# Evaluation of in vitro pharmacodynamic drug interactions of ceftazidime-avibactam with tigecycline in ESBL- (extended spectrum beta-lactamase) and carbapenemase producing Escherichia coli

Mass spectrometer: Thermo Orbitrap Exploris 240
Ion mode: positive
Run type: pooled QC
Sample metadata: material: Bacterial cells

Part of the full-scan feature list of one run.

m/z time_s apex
362.1554 666 1.3e6
485.3077 666 9.9e5
189.0868 666 7.4e5
368.1469 666 6.2e5
354.1149 667 1.9e6
324.1185 667 9.7e5
423.2599 667 5.9e5
319.1397 668 4.8e6
446.7350 668 2.8e6
84.0442 668 1.6e6
446.2427 668 1.4e6
499.2505 668 1.3e6
412.1711 669 4.9e6
618.3235 669 2.5e6
190.1184 670 3.8e6
173.0919 670 9.3e5
543.2402 670 8.3e5
343.1609 671 1.7e6
389.2391 671 1.6e6
603.3340 671 1.6e6
447.2366 671 1.4e6
354.1769 671 9.8e5
201.9836 671 7.7e5
473.2825 671 6.3e5
231.0973 671 6.0e5
242.1861 672 1.7e6
390.2114 672 1.7e6
282.1787 672 7.3e5
625.2934 672 6.3e5
274.2124 672 2.4e6
375.2235 673 3.2e6
289.2000 673 2.8e6
72.0806 675 4.3e6
376.1712 675 3.1e6
201.0869 676 4.2e6
387.1873 676 1.4e6
690.4023 676 6.9e5
625.3408 677 5.3e6
313.1743 677 3.3e6
604.2816 677 1.0e6
225.1232 677 9.0e5
148.0603 678 4.9e6
342.1770 678 3.5e6
317.2180 678 1.7e6
240.0980 678 9.3e5
388.1826 678 6.8e5
207.0975 679 2.0e6
334.1796 679 1.8e6
375.2060 679 1.8e6
189.0869 679 7.1e5
223.0746 679 6.4e5
665.3609 679 5.9e5
584.3396 680 1.2e6
472.2036 680 6.1e5
70.0650 681 4.8e6
601.3410 681 1.7e6
106.0498 681 1.3e6
641.3760 681 1.1e6
375.2349 682 1.1e6
746.3820 682 1.1e6
321.1919 682 9.1e5
104.0705 683 3.2e6
440.2376 683 9.8e5
558.3240 684 2.8e6
218.1135 684 2.0e6
486.2919 684 1.5e6
241.0794 684 1.5e6
320.1449 685 8.1e5
106.0497 686 1.1e6
156.0767 686 7.7e5
476.2822 688 5.5e6
403.2297 688 4.2e6
600.2614 688 5.9e5
118.0861 689 6.5e6
120.0653 689 3.5e6
278.1528 689 8.7e5
356.1926 689 7.9e5
517.2247 689 7.3e5
408.2220 689 7.0e5
402.2456 689 7.0e5
312.1664 689 5.9e5
90.0548 690 4.7e6
72.0806 690 4.1e6
84.0806 690 6.2e5
260.1871 691 1.9e6
472.2145 691 1.4e6
440.1660 691 8.6e5
564.2379 691 6.1e5
802.8434 691 6.1e5
542.2561 692 1.7e6
485.2349 692 1.4e6
262.2004 692 9.9e5
260.2533 692 6.8e5
259.1288 692 6.6e5
643.3515 692 6.6e5
226.0820 692 6.3e5
296.1093 692 6.1e5
282.1785 693 1.4e6
253.0852 693 6.4e5
519.3858 694 3.4e6
